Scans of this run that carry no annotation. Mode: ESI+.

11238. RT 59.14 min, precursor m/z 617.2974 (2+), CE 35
mz,intensity
235.2855,6
341.2925,5
383.3620,11
395.1059,10
405.3035,19
407.4452,7
423.4381,50
440.3041,5
460.1968,11
471.2947,15
558.4550,13
564.5170,13
597.7272,24
599.3640,100
600.3522,9
704.8183,46
715.9017,25
751.3376,26
784.5757,4
813.1603,5
931.9880,4
1138.0680,9

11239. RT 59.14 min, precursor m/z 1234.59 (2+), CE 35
mz,intensity
1814.6156,4
1883.0243,5
1892.7350,11
1922.4792,4
1928.1720,10
1942.2800,4
1947.0652,7
1950.0255,25
1959.8983,14
1961.1722,8
1965.1793,17
1967.3235,11
1970.0233,6
1975.1335,13
1976.4578,4
1979.8352,16
1981.9993,5
1983.4574,4
1985.2225,100
1985.8759,4
1995.2576,27
1995.8602,26

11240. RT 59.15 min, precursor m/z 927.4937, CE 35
mz,intensity
504.4234,10
548.4719,8
576.1198,20
594.3307,12
600.4157,23
639.2327,13
654.3289,11
668.6074,11
710.3492,31
754.3568,11
778.6223,11
803.6534,9
865.6672,56
875.1796,7
876.7116,41
879.7464,18
883.7016,5
898.5587,6
909.2940,13
913.6804,100

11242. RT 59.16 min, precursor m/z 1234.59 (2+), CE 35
mz,intensity
1858.9252,18
1893.0914,5
1900.9983,10
1902.8739,7
1919.2883,5
1933.6974,8
1946.0404,5
1949.2307,44
1953.0397,10
1954.3600,11
1957.5588,32
1959.0715,8
1962.6510,15
1964.0990,100
1969.1110,19
1972.4747,7
1983.2242,5
1984.5154,8
1988.5198,4
1996.1166,8
1997.3461,33
1998.2228,16

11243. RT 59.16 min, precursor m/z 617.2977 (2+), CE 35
mz,intensity
180.8424,41
230.9675,29
325.1672,61
423.6075,100
441.4918,78
501.9289,43
531.7991,20
599.4664,61
665.4803,53
693.6212,42
814.4056,47
1047.5415,25
1089.5341,24
1158.6655,35

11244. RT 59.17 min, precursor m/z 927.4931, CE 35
mz,intensity
354.4890,35
729.9442,34
872.3400,100

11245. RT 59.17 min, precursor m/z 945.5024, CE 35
mz,intensity
294.7726,4
323.1229,5
351.3609,6
421.3749,64
439.3941,25
455.3823,3
457.4991,85
553.3376,14
571.1862,30
578.8492,5
579.7382,7
588.9281,9
597.4111,27
615.3765,100
633.2805,6
676.8021,2
719.3851,16
747.5211,12
748.3601,7
867.7258,4
909.3372,9
927.2264,17

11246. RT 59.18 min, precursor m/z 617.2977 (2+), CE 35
mz,intensity
203.1106,10
299.3537,23
302.7168,4
325.3690,5
379.4941,49
413.1581,8
423.5093,19
443.3427,9
471.5867,6
483.7032,8
489.3898,10
514.5380,11
558.0925,37
582.3101,11
584.2724,4
600.3924,8
606.7781,100
802.9332,23
924.8554,18

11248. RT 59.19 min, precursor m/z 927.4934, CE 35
mz,intensity
607.2100,100
796.6060,60
858.5350,62

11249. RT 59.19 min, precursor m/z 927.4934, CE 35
mz,intensity
398.2709,77
866.7478,39
876.2964,74
889.5783,100

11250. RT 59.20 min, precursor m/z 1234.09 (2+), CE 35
mz,intensity
1877.4474,5
1881.6088,12
1896.2599,7
1913.6008,7
1927.3690,9
1935.3961,9
1944.8207,18
1949.8861,15
1957.6073,8
1960.7924,6
1961.8824,10
1968.2039,4
1971.0751,9
1981.2177,56
1982.1482,5
1984.1707,45
1987.3258,10
1991.3214,29
1993.1547,38
1994.5194,100
1998.3165,15
1999.1271,7

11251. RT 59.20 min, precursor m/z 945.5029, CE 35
mz,intensity
339.0138,8
420.8472,25
421.5096,51
439.3130,100
441.4653,14
457.2515,47
553.6105,9
571.6448,20
579.3822,13
589.1590,8
597.3434,75
613.3173,5
615.2936,46
633.3847,5
692.7130,5
704.3754,28
744.8265,12
746.9871,9
747.6945,5
765.2742,20
817.4120,11
897.3784,45

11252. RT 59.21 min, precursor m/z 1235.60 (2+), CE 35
mz,intensity
1805.0316,22
1806.8109,17
1892.7308,53
1897.8883,33
1907.7004,20
1915.4833,20
1919.6249,13
1926.0413,54
1932.3383,18
1934.9537,66
1948.8466,18
1951.6849,19
1958.7540,11
1960.3065,46
1964.1202,11
1966.0709,12
1972.9705,20
1976.9943,20
1988.1407,15
1994.7242,100
1998.2034,22
1999.4481,28

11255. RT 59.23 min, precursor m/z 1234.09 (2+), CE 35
mz,intensity
1747.6949,6
1769.9836,12
1865.3094,20
1879.4823,13
1882.7628,19
1887.7687,6
1909.8427,34
1910.9283,61
1923.4308,8
1933.3822,15
1949.0065,12
1956.3855,7
1957.7892,30
1976.1199,12
1979.7277,82
1981.5778,43
1986.8835,100
1988.2845,6
1994.4176,12
1996.7717,7
1998.0868,11
1998.7826,7

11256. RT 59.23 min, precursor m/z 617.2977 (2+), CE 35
mz,intensity
230.5945,29
367.4460,14
423.4644,31
424.6972,19
435.6613,16
452.1215,24
471.3364,100
475.8011,22
507.6942,11
533.3959,42
547.6729,21
567.7025,17
572.6759,16
581.4319,34
599.5473,54
600.4203,60
643.5960,68
747.6818,78
813.4666,13
867.6147,37
923.1094,33
1049.0779,25

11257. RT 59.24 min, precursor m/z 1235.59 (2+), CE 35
mz,intensity
1821.5472,3
1879.6871,4
1880.7150,3
1923.8807,5
1927.4153,100
1931.3744,19
1944.6478,3
1945.4266,9
1953.0647,3
1954.9430,9
1959.9113,4
1968.4802,9
1969.4733,3
1971.2301,4
1976.2682,4
1977.3468,11
1980.3739,3
1987.1838,11
1989.5143,11
1990.4969,7
1992.6409,22
1993.9851,40

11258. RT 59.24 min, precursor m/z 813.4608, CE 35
mz,intensity
323.2419,6
351.2544,10
381.3293,7
407.4970,6
421.4324,24
422.2924,15
439.4160,32
440.3624,72
441.4671,19
457.3972,46
458.3008,68
459.4056,24
580.3911,14
581.5107,11
597.3830,17
598.4062,30
615.2771,37
616.3630,100
617.4604,30
634.9084,10
653.2039,9
773.5754,17

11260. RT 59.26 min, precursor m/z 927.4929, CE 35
mz,intensity
274.8839,4
588.8627,16
693.7147,15
863.0588,100
875.2454,31
910.9290,4

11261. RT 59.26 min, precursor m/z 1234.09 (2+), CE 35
mz,intensity
1796.1654,22
1836.3679,27
1885.7994,11
1897.9445,11
1941.5231,32
1948.0580,12
1948.9836,15
1952.8221,63
1960.5822,20
1962.4958,12
1967.4031,43
1976.3297,11
1977.8054,15
1981.9076,55
1983.0006,19
1984.4276,40
1985.7028,24
1993.2795,17
1995.3873,100
1996.0847,16
1997.2460,29
1999.7311,27

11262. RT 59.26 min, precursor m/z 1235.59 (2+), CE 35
mz,intensity
1881.3064,51
1893.2006,13
1899.1874,8
1914.1664,33
1921.6801,21
1934.6843,9
1939.0968,10
1939.7775,23
1952.3619,56
1955.4686,26
1958.7579,40
1965.1771,11
1966.2014,8
1966.9026,16
1980.4376,8
1986.7035,40
1987.4122,14
1988.5990,15
1989.9774,32
1991.3468,100
1992.7966,96
1998.3831,8

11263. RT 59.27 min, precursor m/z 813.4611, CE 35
mz,intensity
268.1530,4
303.1898,4
421.3828,5
422.5110,23
439.2178,14
440.3170,25
441.4103,8
442.3809,3
456.8203,8
458.2570,15
459.4608,37
487.4755,5
579.4095,7
580.4755,11
597.8124,8
598.5330,15
616.2828,100
617.4443,21
634.1788,9
635.3839,10
769.2391,5
771.3872,4

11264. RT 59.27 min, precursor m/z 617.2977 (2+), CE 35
mz,intensity
343.3419,27
384.9316,19
471.2308,28
489.4218,19
508.3148,52
509.9219,33
552.3835,14
553.8596,28
564.0514,20
585.5807,41
590.5742,36
595.0192,100
599.4006,74
600.7083,35
724.5711,87
741.6636,75
825.5908,72
829.7663,29
851.0372,27
922.7670,15
934.2115,18
1023.6336,15

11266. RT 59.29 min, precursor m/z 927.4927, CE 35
mz,intensity
370.3088,41
534.1321,47
651.6668,13
691.6055,100
814.1212,69
831.0896,33
911.4453,34

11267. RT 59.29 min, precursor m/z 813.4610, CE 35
mz,intensity
401.3318,8
405.6977,7
412.3611,8
421.4107,9
422.2798,11
439.3414,31
440.3704,47
441.4584,29
457.3350,21
458.3900,64
459.3021,25
508.3998,7
522.1213,10
599.3953,16
615.2854,20
616.3123,52
617.3027,100
630.4809,7
634.2925,8
635.1282,24
651.6234,7
747.0333,14

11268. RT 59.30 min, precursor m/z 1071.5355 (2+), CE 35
mz,intensity
1823.9095,15
1868.8630,10
1912.4226,50
1913.4460,24
1921.9327,10
1923.4963,11
1932.2897,40
1944.3278,53
1958.0902,49
1961.9197,10
1963.1095,100
1964.4519,22
1967.4294,12
1973.3802,33
1976.1842,23
1983.4449,21
1986.3473,10
1991.5853,12
1993.0841,22
1995.2527,19
1996.3699,23
1999.1981,18

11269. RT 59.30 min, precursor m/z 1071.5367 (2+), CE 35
mz,intensity
1047.2341,2
1831.1843,7
1874.0383,3
1897.8287,100
1927.1542,4
1937.7664,2
1961.1820,2
1962.1014,4
1966.3600,12
1967.6854,2
1973.3040,4
1975.9540,13
1979.1498,3
1985.4303,10
1986.3987,6
1989.7933,7
1994.1298,5
1997.0377,18
1999.7477,26

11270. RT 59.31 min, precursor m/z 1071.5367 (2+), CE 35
mz,intensity
1857.8556,4
1882.3878,6
1887.4528,26
1895.0295,5
1910.3954,6
1920.8956,5
1929.7052,5
1931.9344,5
1948.5824,80
1956.3265,3
1959.8383,4
1960.7919,15
1968.3639,5
1975.0486,7
1977.7972,3
1983.3807,34
1984.8307,22
1987.4089,19
1991.0114,38
1991.7794,4
1996.2419,100
1997.4655,19

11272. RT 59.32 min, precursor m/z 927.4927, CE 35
mz,intensity
263.2187,33
405.7238,9
439.1714,8
778.7823,25
798.3904,72
831.3835,9
837.2719,32
838.5021,11
849.5378,6
864.4865,100
892.2523,7
893.9220,9
921.1150,44

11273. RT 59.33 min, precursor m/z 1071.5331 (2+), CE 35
mz,intensity
1872.6337,12
1873.7970,27
1876.0696,53
1925.1398,16
1945.1298,10
1948.9231,17
1957.9807,40
1966.4977,9
1969.3429,31
1970.6183,47
1971.5526,100
1973.0099,16
1974.2880,56
1975.3590,32
1977.2677,17
1979.7201,79
1984.4026,15
1985.8206,16
1988.7365,13
1991.9044,84
1994.8663,17
1997.6788,26

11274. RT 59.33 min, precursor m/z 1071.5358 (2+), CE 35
mz,intensity
1833.6764,35
1841.0725,21
1904.7991,27
1919.8654,12
1926.9298,18
1930.7889,9
1944.5804,41
1947.5973,20
1955.8505,25
1956.9758,11
1958.1101,23
1962.0789,17
1963.7971,74
1968.1300,11
1971.4016,46
1974.8004,9
1976.6316,17
1979.9006,100
1985.9294,14
1987.9130,13
1992.3583,96
1998.2723,53

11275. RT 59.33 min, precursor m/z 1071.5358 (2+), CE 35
mz,intensity
1824.1321,9
1825.6785,9
1882.8600,11
1905.2015,69
1925.6150,31
1944.4042,13
1945.6711,100
1957.5887,99
1963.4890,21
1964.3073,9
1967.2991,97
1968.8077,11
1969.8451,13
1970.7369,10
1974.2590,11
1978.3524,30
1986.4182,26
1987.3424,18
1991.5836,52
1992.7947,28
1996.2662,36
1998.6609,14

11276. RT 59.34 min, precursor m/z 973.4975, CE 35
mz,intensity
267.8429,21
295.2789,17
735.1202,7
747.4211,7
901.3184,10
937.1031,76
955.2173,100
955.8494,6
960.3945,9

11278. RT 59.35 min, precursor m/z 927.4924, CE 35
mz,intensity
337.2724,100
627.1246,51

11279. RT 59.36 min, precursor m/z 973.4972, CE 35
mz,intensity
455.3497,32
615.6940,41
808.6802,100
945.7244,89

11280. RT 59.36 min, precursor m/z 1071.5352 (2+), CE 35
mz,intensity
1852.5245,23
1927.7556,51
1931.3751,24
1936.0192,20
1939.2649,32
1946.0753,20
1952.3479,74
1962.6321,39
1964.7073,22
1966.5507,21
1967.5852,24
1968.1974,80
1969.2878,30
1974.4354,24
1977.8782,23
1979.1791,47
1989.9349,98
1990.6721,100
1993.4205,34
1996.9949,17
1998.1608,22
1999.3367,81

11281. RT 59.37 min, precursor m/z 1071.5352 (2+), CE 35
mz,intensity
1833.1667,7
1884.9568,7
1911.1306,5
1917.3256,7
1918.9430,7
1919.5504,15
1952.3234,100
1957.6537,4
1960.2792,38
1962.1742,4
1963.4279,18
1966.7849,5
1971.3580,14
1973.3665,20
1981.4364,18
1982.4144,5
1983.5330,9
1993.0814,21
1995.3085,7
1995.9923,46
1996.9288,12
1998.1526,4

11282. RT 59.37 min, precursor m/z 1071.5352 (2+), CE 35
mz,intensity
1827.8416,60
1864.4083,26
1913.4086,65
1922.6648,48
1924.3718,32
1928.5940,85
1939.3917,100
1948.8917,17
1954.9357,44
1957.6282,46
1960.3503,45
1968.3243,45
1971.7289,24
1975.6912,31
1977.5131,21
1980.6521,23
1985.4050,36
1987.3781,28
1989.4271,20
1993.5535,27
1995.9011,20
1998.6423,42

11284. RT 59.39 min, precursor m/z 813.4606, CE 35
mz,intensity
263.0975,3
381.4441,4
399.1578,3
403.3538,6
411.4019,3
421.3427,22
438.2692,3
439.3273,74
457.2690,92
579.4999,9
597.3508,35
614.7866,14
615.4427,100
631.5869,2
633.0416,19
651.2567,4

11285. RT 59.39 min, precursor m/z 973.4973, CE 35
mz,intensity
503.7926,23
612.9509,3
633.7378,8
647.4308,14
659.1821,8
740.1938,100
776.5562,19
786.0030,8
817.3718,33
826.6330,12
827.7722,30
848.0246,43
897.5131,8
901.5600,15
954.2540,13

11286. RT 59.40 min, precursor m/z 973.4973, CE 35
mz,intensity
600.6055,5
601.5732,22
665.1063,41
666.5526,38
680.2998,8
845.6375,100
953.8389,8

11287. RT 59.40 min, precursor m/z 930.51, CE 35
mz,intensity
436.0799,100
481.5524,39
646.3694,30
708.2733,35
812.2233,77
841.1804,44
864.4762,51
894.5245,56

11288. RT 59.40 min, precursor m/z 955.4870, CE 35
mz,intensity
453.7812,100
520.1511,20
526.8981,80
615.5447,70
705.1553,57
787.1537,42
810.3430,31

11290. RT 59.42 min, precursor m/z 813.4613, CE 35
mz,intensity
320.8632,3
327.3772,2
351.2034,5
363.4400,2
381.4258,4
403.4797,5
421.3946,25
439.3902,47
457.3358,76
474.8553,7
475.5543,3
568.8780,5
579.3206,10
597.2487,45
615.4277,100
633.1711,21
650.7808,2
715.3468,3
721.0281,2

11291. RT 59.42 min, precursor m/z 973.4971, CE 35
mz,intensity
433.7357,12
501.3676,50
647.5964,21
876.0419,100
915.0491,55

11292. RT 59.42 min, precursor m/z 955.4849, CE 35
mz,intensity
877.2415,18
911.4144,22
933.7520,13
934.5806,100

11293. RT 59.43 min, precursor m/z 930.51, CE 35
mz,intensity
374.2043,15
457.8755,61
679.2066,42
788.4847,100
813.4357,45
903.6555,36
912.7567,18

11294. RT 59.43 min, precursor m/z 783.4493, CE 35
mz,intensity
233.2247,54
438.4370,58
441.5096,100
455.9665,51
552.1604,13
651.4693,39
707.8120,67
742.0904,18
748.7967,68
766.6487,18

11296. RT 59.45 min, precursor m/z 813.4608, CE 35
mz,intensity
251.3172,2
284.3429,2
297.3129,3
327.2877,3
403.6617,3
409.4023,5
421.4327,25
436.9305,4
439.3594,30
457.3990,78
579.3311,5
597.4390,56
614.7888,7
615.4424,100
633.0566,25
650.9624,4
760.3359,3
795.5824,2
798.0071,6

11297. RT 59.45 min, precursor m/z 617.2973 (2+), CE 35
mz,intensity
244.1904,100
337.1248,43
572.4055,23
581.8111,52
597.0038,83
639.8198,27
673.9753,80
781.1992,25
835.7123,86
856.7525,98

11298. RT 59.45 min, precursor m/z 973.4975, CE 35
mz,intensity
402.9670,7
437.4860,42
493.3939,25
614.3177,5
803.7975,8
877.5591,100
932.0971,15
956.0497,41

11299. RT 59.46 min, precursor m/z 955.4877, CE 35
mz,intensity
347.1362,34
366.0991,9
453.1266,15
739.5471,21
767.6845,32
788.4340,100
809.2600,5
843.4356,23
936.8447,49
937.5339,14

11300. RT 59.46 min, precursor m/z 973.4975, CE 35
mz,intensity
292.9261,20
438.1378,31
439.4905,35
479.6500,37
684.4663,100
807.4514,59
846.6763,46

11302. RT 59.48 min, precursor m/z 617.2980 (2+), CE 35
mz,intensity
293.4369,26
427.5673,32
583.8470,53
594.2108,49
598.6378,26
599.5258,65
610.4830,100

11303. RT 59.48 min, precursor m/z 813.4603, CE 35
mz,intensity
263.2328,7
405.4363,4
421.3474,13
422.2323,10
427.3766,6
428.4286,17
440.4545,42
457.3713,76
458.2584,100
580.3720,5
597.6901,21
598.4931,41
602.4537,4
614.6253,4
615.3679,31
616.3200,100
633.0218,18
634.0011,33
727.2492,34
747.6146,6
782.1418,17
796.3030,4

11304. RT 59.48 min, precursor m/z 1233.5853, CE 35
mz,intensity
416.1899,18
747.5562,3
969.4626,10
983.7286,19
1149.4857,45
1172.8857,100
1189.5710,43
1205.0410,31
1215.5914,11

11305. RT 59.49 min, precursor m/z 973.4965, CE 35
mz,intensity
296.4928,16
718.3497,10
727.7805,10
803.0731,100

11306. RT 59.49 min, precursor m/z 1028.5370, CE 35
mz,intensity
537.2528,55
552.4705,20
720.0532,53
740.3509,81
742.6165,65
862.5963,17
875.2709,100
876.4088,22
882.0719,64
913.7885,27
965.7990,34

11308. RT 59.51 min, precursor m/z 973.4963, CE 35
mz,intensity
535.1558,29
597.5649,36
776.5466,67
916.5601,100
957.7422,41

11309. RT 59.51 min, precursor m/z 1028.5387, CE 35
mz,intensity
459.3747,19
525.2898,10
661.1499,6
679.1311,6
704.6400,24
882.1027,18
948.6698,7
986.1379,100
996.8251,61

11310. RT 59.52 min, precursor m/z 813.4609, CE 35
mz,intensity
289.2257,4
298.0942,23
338.3322,3
351.1484,5
369.4390,6
394.3799,5
422.0722,46
422.7910,21
428.3353,7
439.2351,22
440.3293,52
457.2077,28
458.3026,31
474.8970,8
487.1921,14
578.0189,9
598.2108,13
615.3582,80
616.3851,100
633.9931,14
694.2493,4
753.8306,4

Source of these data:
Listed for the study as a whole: food metagenome, blank sample
Instrument: LTQ-FT (Thermo Fisher Scientific)
Sample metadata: organism: food metagenome; food: Pork hum
Dataset: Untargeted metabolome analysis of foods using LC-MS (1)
